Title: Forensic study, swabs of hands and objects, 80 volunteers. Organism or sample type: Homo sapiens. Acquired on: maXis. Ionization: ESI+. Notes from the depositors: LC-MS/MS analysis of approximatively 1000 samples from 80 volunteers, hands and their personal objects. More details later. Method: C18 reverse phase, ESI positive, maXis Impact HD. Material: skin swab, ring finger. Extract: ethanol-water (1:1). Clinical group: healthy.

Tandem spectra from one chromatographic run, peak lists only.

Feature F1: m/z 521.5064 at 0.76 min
mz 498.5081 abund 100
mz 507.4841 abund 83
mz 300.9191 abund 71
mz 441.2237 abund 61
mz 369.8672 abund 58
mz 510.0112 abund 58
mz 95.0111 abund 57
mz 501.2447 abund 57
mz 369.8175 abund 56
mz 248.9165 abund 54

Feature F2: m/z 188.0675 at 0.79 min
mz 146.0595 abund 100
mz 188.0701 abund 69
mz 128.9392 abund 57
mz 171.0869 abund 56
mz 139.0131 abund 51
mz 170.0603 abund 51
mz 177.9909 abund 51
mz 113.0744 abund 50
mz 173.1105 abund 50
mz 146.0349 abund 50

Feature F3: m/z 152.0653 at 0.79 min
mz 94.9238 abund 100
mz 125.0570 abund 93
mz 112.0157 abund 88
mz 130.0159 abund 88
mz 128.0266 abund 85
mz 119.0380 abund 77
mz 124.0698 abund 76
mz 82.0720 abund 65
mz 135.0989 abund 62
mz 146.0301 abund 45

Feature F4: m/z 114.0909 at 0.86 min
mz 114.0909 abund 100
mz 77.0408 abund 28

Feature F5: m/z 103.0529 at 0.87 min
mz 103.0516 abund 100
mz 81.0094 abund 76
mz 84.9549 abund 41

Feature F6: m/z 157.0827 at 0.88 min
mz 157.0817 abund 100
mz 135.0781 abund 32
mz 154.0575 abund 27
mz 84.9603 abund 25
mz 112.0872 abund 24
mz 99.0820 abund 24
mz 139.0717 abund 24
mz 133.9691 abund 20
mz 106.9945 abund 19
mz 129.9773 abund 18

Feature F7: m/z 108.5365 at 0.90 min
mz 87.0045 abund 100
mz 98.0124 abund 87
mz 97.9278 abund 80
mz 97.9888 abund 61
mz 98.0262 abund 55
mz 98.9593 abund 33
mz 99.8830 abund 29

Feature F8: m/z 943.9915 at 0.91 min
mz 943.9876 abund 100
mz 458.8709 abund 25
mz 766.1943 abund 21
mz 638.5534 abund 20
mz 469.0918 abund 20
mz 579.8735 abund 20
mz 243.9636 abund 18
mz 318.0387 abund 18
mz 395.4542 abund 17
mz 228.1168 abund 16

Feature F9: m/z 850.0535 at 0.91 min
mz 808.0007 abund 100
mz 850.0471 abund 30
mz 809.0128 abund 27
mz 492.5190 abund 21
mz 252.0244 abund 21
mz 675.9842 abund 21
mz 486.9980 abund 20
mz 431.9544 abund 20
mz 678.9161 abund 20
mz 710.4820 abund 20

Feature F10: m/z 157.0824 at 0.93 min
mz 157.0856 abund 100
mz 94.0349 abund 28
mz 141.0880 abund 23
mz 97.0602 abund 22
mz 116.9754 abund 22
mz 138.9732 abund 19

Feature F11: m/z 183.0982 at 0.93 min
mz 159.9682 abund 100
mz 183.0980 abund 55
mz 97.9688 abund 41
mz 123.0405 abund 36
mz 141.9582 abund 34
mz 125.9879 abund 33
mz 177.9696 abund 33
mz 156.1358 abund 31
mz 125.0592 abund 24
mz 155.0509 abund 24

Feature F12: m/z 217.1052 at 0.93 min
mz 217.1066 abund 100
mz 202.1254 abund 61
mz 174.1057 abund 56
mz 207.0557 abund 56
mz 111.0479 abund 55
mz 105.0336 abund 52
mz 113.9660 abund 52
mz 206.1385 abund 49
mz 121.0613 abund 47
mz 195.0439 abund 46

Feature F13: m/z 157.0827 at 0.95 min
mz 157.0839 abund 100
mz 140.0320 abund 19
mz 155.0433 abund 19
mz 124.9990 abund 18
mz 141.0855 abund 18
mz 137.0884 abund 15
mz 131.0468 abund 15
mz 106.9881 abund 13
mz 147.0622 abund 13
mz 125.0235 abund 12

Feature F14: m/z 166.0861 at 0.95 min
mz 120.0790 abund 100
mz 166.0835 abund 84
mz 114.0486 abund 59
mz 109.0375 abund 40
mz 91.0593 abund 37
mz 120.9890 abund 36
mz 125.9868 abund 35
mz 147.0429 abund 34
mz 84.9607 abund 34
mz 143.9922 abund 33

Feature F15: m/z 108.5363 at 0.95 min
mz 98.5096 abund 100
mz 97.5130 abund 43
mz 102.6030 abund 42
mz 107.0210 abund 35
mz 88.0234 abund 14
mz 98.9572 abund 11
mz 98.6608 abund 10

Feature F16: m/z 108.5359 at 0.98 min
mz 107.0211 abund 100
mz 90.0587 abund 71
mz 100.0479 abund 49

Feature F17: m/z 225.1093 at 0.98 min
mz 97.9708 abund 100
mz 125.1015 abund 63
mz 184.1424 abund 59
mz 221.0460 abund 54
mz 184.8693 abund 53
mz 201.0641 abund 53
mz 225.1090 abund 50
mz 159.9606 abund 48
mz 123.0775 abund 41
mz 184.0809 abund 38

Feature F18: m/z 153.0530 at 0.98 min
mz 153.0496 abund 100
mz 135.0942 abund 97
mz 111.9589 abund 60
mz 87.0304 abund 51
mz 85.0244 abund 50
mz 114.0488 abund 43
mz 98.9810 abund 42
mz 111.0542 abund 39
mz 116.0081 abund 36
mz 142.0127 abund 23

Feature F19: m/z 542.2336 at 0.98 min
mz 337.1024 abund 100
mz 507.4955 abund 54
mz 519.0215 abund 54
mz 344.1088 abund 43
mz 519.5031 abund 42
mz 338.1049 abund 40
mz 340.0901 abund 37
mz 247.9353 abund 36
mz 512.0000 abund 36
mz 423.4463 abund 35

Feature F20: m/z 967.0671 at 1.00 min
mz 922.0056 abund 100
mz 296.0215 abund 45
mz 922.9777 abund 37
mz 797.5715 abund 34
mz 832.5804 abund 34
mz 432.9293 abund 32
mz 502.0452 abund 32
mz 122.0785 abund 30
mz 841.5813 abund 27
mz 536.9237 abund 27

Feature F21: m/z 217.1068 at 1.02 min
mz 217.1033 abund 100
mz 161.1067 abund 45
mz 100.9927 abund 41
mz 173.0822 abund 36
mz 188.0153 abund 35
mz 132.1004 abund 34
mz 129.0566 abund 32
mz 200.1661 abund 31
mz 189.0197 abund 30
mz 199.1352 abund 30

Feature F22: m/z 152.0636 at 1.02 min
mz 136.1012 abund 100
mz 117.0947 abund 99
mz 79.8825 abund 90
mz 77.0599 abund 85
mz 131.0242 abund 84
mz 135.1030 abund 65
mz 133.0893 abund 57
mz 95.0457 abund 54
mz 92.1134 abund 24
mz 128.0626 abund 8

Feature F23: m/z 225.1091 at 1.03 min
mz 225.1103 abund 100
mz 188.1298 abund 48
mz 151.1036 abund 35
mz 120.0421 abund 32
mz 141.9532 abund 31
mz 170.0199 abund 31
mz 76.0789 abund 30
mz 207.0501 abund 29
mz 183.0952 abund 27
mz 182.9876 abund 27

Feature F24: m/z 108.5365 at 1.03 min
mz 98.5132 abund 100
mz 88.5222 abund 37
mz 79.0196 abund 34
mz 97.5084 abund 34
mz 89.9550 abund 26
mz 98.6136 abund 14
mz 98.4439 abund 13
mz 98.8706 abund 12
mz 99.4861 abund 6

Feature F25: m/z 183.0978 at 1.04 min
mz 159.9675 abund 100
mz 113.9638 abund 80
mz 183.0984 abund 75
mz 141.9564 abund 59
mz 97.9674 abund 50
mz 160.9699 abund 25
mz 161.0723 abund 24
mz 144.0525 abund 22
mz 147.0551 abund 21
mz 125.0272 abund 20

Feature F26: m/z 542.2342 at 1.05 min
mz 337.0998 abund 100
mz 507.4865 abund 56
mz 338.0949 abund 56
mz 228.1243 abund 47
mz 533.4802 abund 39
mz 519.5210 abund 36
mz 498.5146 abund 32
mz 509.9947 abund 31
mz 141.0714 abund 30
mz 244.0752 abund 28

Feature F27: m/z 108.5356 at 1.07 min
mz 98.5111 abund 100
mz 90.5281 abund 24
mz 88.0217 abund 17
mz 90.9438 abund 15

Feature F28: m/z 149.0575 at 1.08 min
mz 149.0594 abund 100
mz 88.0105 abund 52
mz 105.0296 abund 42
mz 132.0006 abund 38
mz 78.9985 abund 22

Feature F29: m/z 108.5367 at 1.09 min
mz 97.0349 abund 100
mz 87.0009 abund 82
mz 107.0336 abund 74

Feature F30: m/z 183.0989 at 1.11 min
mz 159.9691 abund 100
mz 183.0967 abund 66
mz 141.9567 abund 37
mz 97.9692 abund 32
mz 152.0616 abund 31
mz 170.0612 abund 23
mz 131.9733 abund 22
mz 142.9516 abund 21
mz 109.1082 abund 20
mz 180.0548 abund 17

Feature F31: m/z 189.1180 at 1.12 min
mz 125.9857 abund 100
mz 139.0224 abund 62
mz 176.0627 abund 58
mz 132.1049 abund 55
mz 143.1116 abund 53
mz 137.0619 abund 50
mz 84.9566 abund 48
mz 162.0022 abund 47
mz 162.0288 abund 47
mz 171.1155 abund 46

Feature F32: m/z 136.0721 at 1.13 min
mz 136.0738 abund 100
mz 128.0536 abund 25
mz 133.0227 abund 23
mz 124.0498 abund 21
mz 98.9830 abund 21
mz 100.9906 abund 18
mz 119.0575 abund 17
mz 95.0865 abund 14

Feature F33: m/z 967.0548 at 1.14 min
mz 922.0143 abund 100
mz 228.1136 abund 33
mz 565.9465 abund 31
mz 321.1125 abund 29
mz 800.5430 abund 29
mz 866.0394 abund 29
mz 566.9496 abund 28
mz 615.3492 abund 28
mz 715.5137 abund 28
mz 399.1191 abund 27

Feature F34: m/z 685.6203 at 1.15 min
mz 225.1121 abund 100
mz 322.0072 abund 35
mz 413.0269 abund 32
mz 188.1209 abund 30
mz 309.8670 abund 30
mz 212.0252 abund 29
mz 494.0641 abund 29
mz 574.1479 abund 27
mz 131.8606 abund 26
mz 585.5308 abund 26

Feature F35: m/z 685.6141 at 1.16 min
mz 225.1099 abund 100
mz 428.1104 abund 54
mz 191.9526 abund 43
mz 424.6951 abund 38
mz 206.1301 abund 37
mz 435.1478 abund 34
mz 511.5417 abund 34
mz 224.8722 abund 33
mz 283.1338 abund 33
mz 228.1139 abund 33

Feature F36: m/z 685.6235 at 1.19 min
mz 225.1075 abund 100
mz 531.2728 abund 36
mz 398.0559 abund 29
mz 277.0854 abund 29
mz 481.5345 abund 29
mz 559.6843 abund 28
mz 316.0390 abund 27
mz 663.0058 abund 27
mz 249.0856 abund 26
mz 597.1960 abund 25

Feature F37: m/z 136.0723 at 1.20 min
mz 136.0694 abund 100
mz 114.0423 abund 41
mz 131.0559 abund 40
mz 92.0255 abund 36
mz 89.0578 abund 35
mz 134.0218 abund 35
mz 98.9968 abund 27

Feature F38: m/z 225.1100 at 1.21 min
mz 225.1133 abund 100
mz 127.1149 abund 43
mz 141.9628 abund 39
mz 209.1000 abund 36
mz 207.1385 abund 35
mz 97.9670 abund 35
mz 183.0223 abund 34
mz 159.9712 abund 33
mz 177.9615 abund 32
mz 209.0684 abund 30

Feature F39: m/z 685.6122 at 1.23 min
mz 225.1126 abund 100
mz 188.1185 abund 35
mz 262.1037 abund 22
mz 473.1556 abund 21
mz 262.0894 abund 20
mz 228.1178 abund 19
mz 175.0590 abund 18
mz 214.0851 abund 18
mz 321.0302 abund 16
mz 583.0699 abund 16

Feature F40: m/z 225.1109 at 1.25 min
mz 225.1117 abund 100
mz 206.1412 abund 35
mz 197.0617 abund 32
mz 141.0005 abund 32
mz 207.0498 abund 29
mz 141.9960 abund 28
mz 109.0978 abund 26
mz 184.9637 abund 26
mz 120.0833 abund 26
mz 191.1214 abund 25

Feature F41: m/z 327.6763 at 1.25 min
mz 225.1115 abund 100
mz 262.0972 abund 45
mz 327.6794 abund 27
mz 180.0547 abund 26
mz 252.2134 abund 26
mz 213.0132 abund 25
mz 157.0772 abund 25
mz 206.1344 abund 24
mz 312.0331 abund 24
mz 188.1274 abund 23

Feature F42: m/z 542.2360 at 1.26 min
mz 337.1042 abund 100
mz 498.4953 abund 77
mz 226.1286 abund 50
mz 510.0191 abund 48
mz 317.1066 abund 46
mz 404.4702 abund 45
mz 337.1451 abund 40
mz 379.0133 abund 40
mz 498.9880 abund 40
mz 507.4988 abund 40

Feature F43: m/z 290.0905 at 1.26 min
mz 225.1056 abund 100
mz 290.0909 abund 87
mz 275.1097 abund 53
mz 157.0897 abund 52
mz 206.1298 abund 52
mz 178.0396 abund 50
mz 239.9282 abund 49
mz 226.0628 abund 48
mz 262.0974 abund 47
mz 142.0204 abund 45

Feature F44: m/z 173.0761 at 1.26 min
mz 114.0868 abund 100
mz 161.0862 abund 45
mz 155.1152 abund 45
mz 152.0684 abund 42
mz 161.0659 abund 42
mz 170.0663 abund 42
mz 109.1040 abund 37
mz 162.1578 abund 33
mz 154.0820 abund 31
mz 170.1026 abund 30

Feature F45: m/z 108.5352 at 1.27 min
mz 98.5100 abund 100
mz 106.5178 abund 44
mz 99.5355 abund 37
mz 89.5048 abund 26
mz 87.0062 abund 21
mz 103.4848 abund 19
mz 99.2224 abund 7

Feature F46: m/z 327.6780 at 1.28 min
mz 206.1394 abund 100
mz 225.1091 abund 95
mz 173.9587 abund 66
mz 125.0769 abund 60
mz 174.0794 abund 56
mz 188.1295 abund 52
mz 197.0785 abund 52
mz 270.9120 abund 52
mz 182.0313 abund 49
mz 285.8929 abund 48

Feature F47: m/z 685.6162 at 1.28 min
mz 225.1116 abund 100
mz 217.1295 abund 44
mz 391.0818 abund 35
mz 619.9086 abund 35
mz 353.2881 abund 34
mz 256.9711 abund 34
mz 445.5421 abund 33
mz 414.2838 abund 31
mz 441.9868 abund 31
mz 119.8874 abund 28

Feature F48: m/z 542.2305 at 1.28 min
mz 337.1057 abund 100
mz 507.5135 abund 48
mz 519.0088 abund 30
mz 241.0195 abund 28
mz 289.0577 abund 25
mz 337.9778 abund 25
mz 320.9590 abund 23
mz 338.0289 abund 23
mz 88.9659 abund 22
mz 261.1273 abund 22

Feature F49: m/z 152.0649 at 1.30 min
mz 134.1255 abund 100
mz 132.0478 abund 77
mz 150.0571 abund 77
mz 131.0401 abund 70
mz 137.0350 abund 67
mz 135.0971 abund 62
mz 109.0626 abund 57
mz 118.0942 abund 57
mz 93.9000 abund 53
mz 142.0198 abund 51

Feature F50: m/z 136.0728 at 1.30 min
mz 136.0713 abund 100
mz 133.0502 abund 71

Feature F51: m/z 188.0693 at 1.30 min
mz 188.0717 abund 100
mz 146.0617 abund 74
mz 134.9464 abund 43
mz 141.0951 abund 36
mz 118.0640 abund 33
mz 105.0377 abund 33
mz 164.0391 abund 31
mz 111.0437 abund 30
mz 123.0753 abund 29
mz 165.9619 abund 29

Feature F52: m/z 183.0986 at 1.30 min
mz 183.1005 abund 100
mz 159.9676 abund 82
mz 113.9614 abund 80
mz 97.9664 abund 62
mz 141.9577 abund 48
mz 177.9822 abund 46
mz 118.9599 abund 41
mz 137.0909 abund 35
mz 160.9712 abund 35
mz 178.0386 abund 35

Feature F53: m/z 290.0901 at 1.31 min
mz 290.0925 abund 100
mz 160.0279 abund 58
mz 244.0783 abund 46
mz 114.0275 abund 43
mz 225.1169 abund 42
mz 235.2008 abund 40
mz 161.1495 abund 39
mz 257.2455 abund 39
mz 234.1015 abund 37
mz 161.0561 abund 36

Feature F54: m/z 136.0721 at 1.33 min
mz 136.0729 abund 100
mz 116.9993 abund 20
mz 113.9659 abund 18

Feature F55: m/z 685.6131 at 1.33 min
mz 225.1066 abund 100
mz 188.1595 abund 28
mz 216.0968 abund 25
mz 482.4546 abund 18
mz 228.1133 abund 18
mz 340.1669 abund 18
mz 188.1329 abund 18
mz 656.5915 abund 18
mz 493.9755 abund 17
mz 435.0892 abund 17

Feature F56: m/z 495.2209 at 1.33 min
mz 449.2133 abund 100
mz 262.0942 abund 73
mz 244.0881 abund 63
mz 450.2156 abund 53
mz 335.1115 abund 37
mz 310.1014 abund 36
mz 263.9199 abund 35
mz 188.1323 abund 33
mz 214.0737 abund 31
mz 355.0579 abund 31

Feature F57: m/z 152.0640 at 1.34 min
mz 135.1000 abund 100
mz 121.0307 abund 76
mz 144.8457 abund 57
mz 141.0502 abund 51
mz 136.0988 abund 48
mz 108.0746 abund 45
mz 150.0595 abund 44
mz 99.0800 abund 39

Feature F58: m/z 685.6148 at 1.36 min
mz 225.1111 abund 100
mz 226.1049 abund 39
mz 439.3374 abund 39
mz 273.9703 abund 37
mz 206.1385 abund 36
mz 449.2174 abund 31
mz 571.0038 abund 31
mz 232.0954 abund 30
mz 583.0178 abund 30
mz 227.1013 abund 30

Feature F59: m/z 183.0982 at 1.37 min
mz 159.9674 abund 100
mz 141.9576 abund 89
mz 97.9683 abund 64
mz 99.0464 abund 47
mz 113.9622 abund 42
mz 131.9954 abund 32
mz 162.0390 abund 25
mz 127.9682 abund 25
mz 95.0497 abund 24
mz 125.9590 abund 24

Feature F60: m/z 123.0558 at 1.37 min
mz 91.0291 abund 100
mz 88.0246 abund 69
mz 111.0416 abund 63
mz 97.0270 abund 59
mz 102.0381 abund 54
mz 105.0092 abund 40
mz 82.0234 abund 25
mz 90.8945 abund 18
mz 103.0204 abund 18

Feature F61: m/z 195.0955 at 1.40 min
mz 195.0944 abund 100
mz 136.0733 abund 59
mz 176.0945 abund 53
mz 131.0015 abund 51
mz 89.0566 abund 47
mz 190.0021 abund 45
mz 109.9592 abund 40
mz 107.0459 abund 37
mz 176.9819 abund 34
mz 137.0746 abund 25

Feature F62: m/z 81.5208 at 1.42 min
mz 79.0178 abund 100

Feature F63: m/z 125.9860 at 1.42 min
mz 115.0295 abund 100
mz 84.9623 abund 41
mz 107.0869 abund 35

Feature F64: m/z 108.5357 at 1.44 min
mz 98.0242 abund 100
mz 87.0008 abund 88
mz 99.9187 abund 26
mz 99.9684 abund 25

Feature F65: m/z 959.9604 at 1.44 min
mz 958.0183 abund 100
mz 247.9823 abund 95
mz 587.7120 abund 81
mz 722.5394 abund 78
mz 521.8029 abund 69
mz 707.4331 abund 68
mz 687.3329 abund 64
mz 565.9845 abund 62
mz 757.5304 abund 62
mz 736.9739 abund 60

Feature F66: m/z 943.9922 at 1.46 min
mz 943.9987 abund 100
mz 607.0635 abund 22
mz 334.0100 abund 21
mz 498.9189 abund 21
mz 590.8583 abund 21
mz 637.9054 abund 21
mz 736.9469 abund 20
mz 744.1254 abund 20
mz 883.1409 abund 20
mz 481.0151 abund 19

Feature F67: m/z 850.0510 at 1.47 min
mz 808.0004 abund 100
mz 850.0471 abund 38
mz 247.9228 abund 20
mz 298.9183 abund 18
mz 655.9401 abund 17
mz 462.9722 abund 16
mz 543.9691 abund 16
mz 471.9549 abund 15
mz 481.9835 abund 15
mz 563.9581 abund 14

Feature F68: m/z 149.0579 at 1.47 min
mz 88.0142 abund 100
mz 149.0556 abund 55
mz 134.0243 abund 51
mz 114.0467 abund 50
mz 87.0471 abund 48
mz 146.0276 abund 48
mz 105.0346 abund 47
mz 131.9986 abund 46
mz 122.0234 abund 45
mz 130.0045 abund 33

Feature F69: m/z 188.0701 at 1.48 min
mz 188.0677 abund 100
mz 146.0584 abund 92
mz 144.0780 abund 46
mz 123.0797 abund 42
mz 158.9916 abund 40
mz 95.0846 abund 38
mz 161.0839 abund 32
mz 165.0259 abund 32
mz 110.0739 abund 32
mz 118.0660 abund 29

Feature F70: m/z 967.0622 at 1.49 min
mz 922.0115 abund 100
mz 923.0231 abund 47
mz 568.8162 abund 30
mz 450.0774 abund 27
mz 504.1677 abund 27
mz 677.9610 abund 26
mz 557.0487 abund 26
mz 426.6554 abund 24
mz 474.9437 abund 24
mz 432.9319 abund 23

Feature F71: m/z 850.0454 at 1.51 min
mz 808.0135 abund 100
mz 850.0420 abund 74
mz 808.9950 abund 60
mz 574.0103 abund 34
mz 452.0113 abund 24
mz 431.9524 abund 23
mz 344.9282 abund 23
mz 338.0953 abund 22
mz 656.9847 abund 22
mz 236.9879 abund 22

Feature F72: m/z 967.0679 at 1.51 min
mz 922.0235 abund 100
mz 414.3939 abund 48
mz 677.9559 abund 31
mz 175.0383 abund 29
mz 347.9956 abund 29
mz 319.9322 abund 27
mz 229.9202 abund 26
mz 922.9954 abund 26
mz 470.9365 abund 24
mz 267.1238 abund 24

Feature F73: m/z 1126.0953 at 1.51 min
mz 205.0947 abund 100
mz 188.0699 abund 39
mz 922.0148 abund 23
mz 206.1002 abund 21
mz 790.0074 abund 21
mz 886.2871 abund 19
mz 189.0693 abund 19
mz 1037.4390 abund 17
mz 116.9070 abund 16
mz 579.9791 abund 15

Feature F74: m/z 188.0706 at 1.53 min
mz 188.0719 abund 100
mz 92.0161 abund 32
mz 119.9507 abund 31
mz 114.0849 abund 29
mz 153.0919 abund 27
mz 170.0643 abund 26
mz 101.9819 abund 26
mz 156.0651 abund 26
mz 159.0844 abund 26
mz 147.0673 abund 25

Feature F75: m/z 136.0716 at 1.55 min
mz 136.0722 abund 100
mz 126.0346 abund 30
mz 107.0827 abund 22
mz 133.0547 abund 21
mz 81.8973 abund 20
mz 112.0260 abund 6
mz 123.8526 abund 5

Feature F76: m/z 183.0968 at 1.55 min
mz 183.1007 abund 100
mz 159.9689 abund 73
mz 141.9574 abund 65
mz 113.9686 abund 42
mz 143.9951 abund 36
mz 97.9679 abund 35
mz 141.9060 abund 24
mz 142.9596 abund 22
mz 165.0938 abund 21
mz 162.0210 abund 20

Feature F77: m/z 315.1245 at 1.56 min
mz 149.0580 abund 100
mz 280.0609 abund 56
mz 85.0977 abund 47
mz 273.0691 abund 45
mz 155.1770 abund 42
mz 180.0626 abund 41
mz 203.0957 abund 41
mz 292.0972 abund 41
mz 211.0939 abund 41
mz 253.1929 abund 39

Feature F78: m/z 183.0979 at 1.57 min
mz 183.0999 abund 100
mz 159.9698 abund 91
mz 141.9548 abund 67
mz 160.9683 abund 40
mz 97.9679 abund 34
mz 101.8534 abund 31
mz 137.1071 abund 27
mz 143.9571 abund 27
mz 83.9919 abund 26
mz 162.0212 abund 26

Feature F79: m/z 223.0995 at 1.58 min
mz 166.0866 abund 100
mz 140.0885 abund 50
mz 206.0271 abund 45
mz 95.0864 abund 40
mz 119.0509 abund 39
mz 97.9927 abund 37
mz 141.9565 abund 36
mz 177.0955 abund 34
mz 183.0681 abund 34
mz 163.0704 abund 33

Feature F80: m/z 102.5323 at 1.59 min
mz 88.0232 abund 100
mz 97.0270 abund 53
mz 79.0188 abund 38
mz 100.0300 abund 31
mz 84.9636 abund 27
mz 89.1104 abund 18
mz 79.1079 abund 14
mz 89.9361 abund 11
mz 97.0876 abund 8

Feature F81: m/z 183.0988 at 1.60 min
mz 183.0979 abund 100
mz 159.9717 abund 37
mz 141.9549 abund 33
mz 97.9673 abund 21
mz 165.0924 abund 17
mz 113.9632 abund 16
mz 93.0736 abund 11
mz 131.9749 abund 11
mz 151.9921 abund 11
mz 143.9215 abund 11

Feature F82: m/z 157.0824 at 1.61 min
mz 157.0814 abund 100
mz 124.9978 abund 72
mz 116.9823 abund 55
mz 145.0158 abund 52
mz 110.0781 abund 48
mz 121.0265 abund 47
mz 106.9863 abund 45
mz 114.0574 abund 41
mz 139.1117 abund 40
mz 141.0952 abund 39

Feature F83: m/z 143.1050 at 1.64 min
mz 143.1080 abund 100
mz 84.9587 abund 88
mz 85.0740 abund 56
mz 85.0263 abund 51
mz 125.9875 abund 50
mz 99.0543 abund 45
mz 97.0309 abund 43
mz 125.0970 abund 42
mz 83.0890 abund 38
mz 120.0422 abund 38

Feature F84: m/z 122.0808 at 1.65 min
mz 122.0780 abund 100
mz 88.0222 abund 63
mz 79.9821 abund 62
mz 111.0331 abund 61
mz 79.0144 abund 58
mz 104.0675 abund 56
mz 120.0138 abund 56
mz 84.9622 abund 53
mz 104.0094 abund 51
mz 102.0382 abund 49

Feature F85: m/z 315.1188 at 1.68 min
mz 149.0590 abund 100
mz 149.0835 abund 75
mz 193.0889 abund 46
mz 150.0612 abund 44
mz 274.0690 abund 43
mz 263.2133 abund 41
mz 148.1250 abund 35
mz 201.1262 abund 35
mz 238.0600 abund 34
mz 141.0856 abund 32

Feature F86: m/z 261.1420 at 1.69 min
mz 137.9673 abund 100
mz 93.0601 abund 86
mz 241.0041 abund 82
mz 178.9813 abund 79
mz 143.1044 abund 78
mz 142.0884 abund 77
mz 132.1004 abund 76
mz 243.2249 abund 67
mz 198.1096 abund 65
mz 180.0147 abund 63

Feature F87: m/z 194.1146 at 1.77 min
mz 194.1165 abund 100
mz 138.0564 abund 95
mz 125.0636 abund 76
mz 155.1053 abund 74
mz 136.0732 abund 67
mz 137.0722 abund 62
mz 135.0433 abund 53
mz 165.0565 abund 53
mz 93.0716 abund 51
mz 143.0569 abund 49

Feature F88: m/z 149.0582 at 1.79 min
mz 149.0562 abund 100
mz 132.0006 abund 67
mz 125.0170 abund 64
mz 130.8422 abund 61
mz 88.0105 abund 57
mz 130.9655 abund 55
mz 99.9466 abund 48
mz 99.0048 abund 43
mz 134.9949 abund 41
mz 126.0304 abund 10

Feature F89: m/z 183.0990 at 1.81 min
mz 183.0996 abund 100
mz 159.9653 abund 51
mz 97.9692 abund 31
mz 141.9568 abund 30
mz 165.0924 abund 30
mz 123.0754 abund 16
mz 167.1189 abund 15
mz 132.9701 abund 14
mz 113.9641 abund 13
mz 133.0279 abund 13

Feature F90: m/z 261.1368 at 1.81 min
mz 261.1339 abund 100
mz 86.0946 abund 31
mz 159.0934 abund 25
mz 143.0713 abund 22
mz 245.1388 abund 20
mz 84.0394 abund 19
mz 189.0880 abund 19
mz 243.0145 abund 19
mz 111.0919 abund 18
mz 201.1094 abund 18

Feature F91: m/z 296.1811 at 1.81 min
mz 183.0998 abund 100
mz 257.2404 abund 49
mz 217.0800 abund 38
mz 277.1104 abund 38
mz 97.0662 abund 37
mz 239.1334 abund 32
mz 114.0913 abund 28
mz 184.0972 abund 28
mz 125.0593 abund 28
mz 166.0849 abund 27

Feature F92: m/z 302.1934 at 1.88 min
mz 302.1974 abund 100
mz 102.0904 abund 44
mz 181.0504 abund 38
mz 266.2730 abund 26
mz 152.0531 abund 24
mz 137.0606 abund 24
mz 217.0741 abund 24
mz 268.2554 abund 23
mz 118.0834 abund 21
mz 116.0616 abund 20

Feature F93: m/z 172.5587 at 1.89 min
mz 132.0090 abund 100
mz 155.1043 abund 65
mz 95.0458 abund 61
mz 109.0646 abund 60
mz 125.9876 abund 58
mz 155.0721 abund 58
mz 151.0547 abund 54
mz 159.0492 abund 53
mz 143.0498 abund 50
mz 150.0157 abund 50

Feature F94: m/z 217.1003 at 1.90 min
mz 144.0822 abund 100
mz 183.0944 abund 99
mz 105.0336 abund 88
mz 178.0439 abund 67
mz 204.0546 abund 58
mz 111.0416 abund 56
mz 171.0972 abund 55
mz 173.0764 abund 50
mz 155.0732 abund 49
mz 181.0110 abund 49

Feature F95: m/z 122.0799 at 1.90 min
mz 122.0804 abund 100
mz 79.0156 abund 76
mz 100.0313 abund 65
mz 111.0408 abund 57
mz 102.0361 abund 57
mz 82.0269 abund 47
mz 88.0231 abund 46
mz 91.0195 abund 44
mz 97.0308 abund 41
mz 104.0722 abund 24

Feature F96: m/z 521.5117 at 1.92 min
mz 498.4717 abund 100
mz 507.5151 abund 81
mz 133.0825 abund 52
mz 241.8354 abund 50
mz 365.1132 abund 50
mz 407.1259 abund 50
mz 423.1114 abund 50
mz 168.0661 abund 48
mz 378.2482 abund 48
mz 132.1142 abund 47

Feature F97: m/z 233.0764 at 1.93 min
mz 233.0736 abund 100
mz 178.0308 abund 44
mz 212.0457 abund 42
mz 144.1076 abund 37
mz 203.1188 abund 36
mz 217.1409 abund 36
mz 198.9587 abund 36
mz 172.9877 abund 33
mz 217.1126 abund 33
mz 173.0766 abund 32

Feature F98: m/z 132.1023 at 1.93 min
mz 132.1015 abund 100
mz 111.0208 abund 68
mz 114.1083 abund 65
mz 117.0016 abund 54
mz 103.8534 abund 37
mz 97.9928 abund 32
mz 113.9661 abund 32

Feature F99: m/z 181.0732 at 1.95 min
mz 181.0731 abund 100
mz 141.9614 abund 39
mz 159.9681 abund 32
mz 124.0488 abund 31
mz 97.9677 abund 19
mz 157.9754 abund 16
mz 150.0570 abund 14
mz 105.0763 abund 13
mz 99.0403 abund 12
mz 165.0309 abund 12

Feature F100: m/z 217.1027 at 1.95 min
mz 217.1019 abund 100
mz 128.0715 abund 50
mz 144.0811 abund 50
mz 194.0816 abund 50
mz 109.0604 abund 47
mz 145.0880 abund 46
mz 125.0925 abund 45
mz 111.0436 abund 44
mz 156.1121 abund 43
mz 173.0759 abund 43
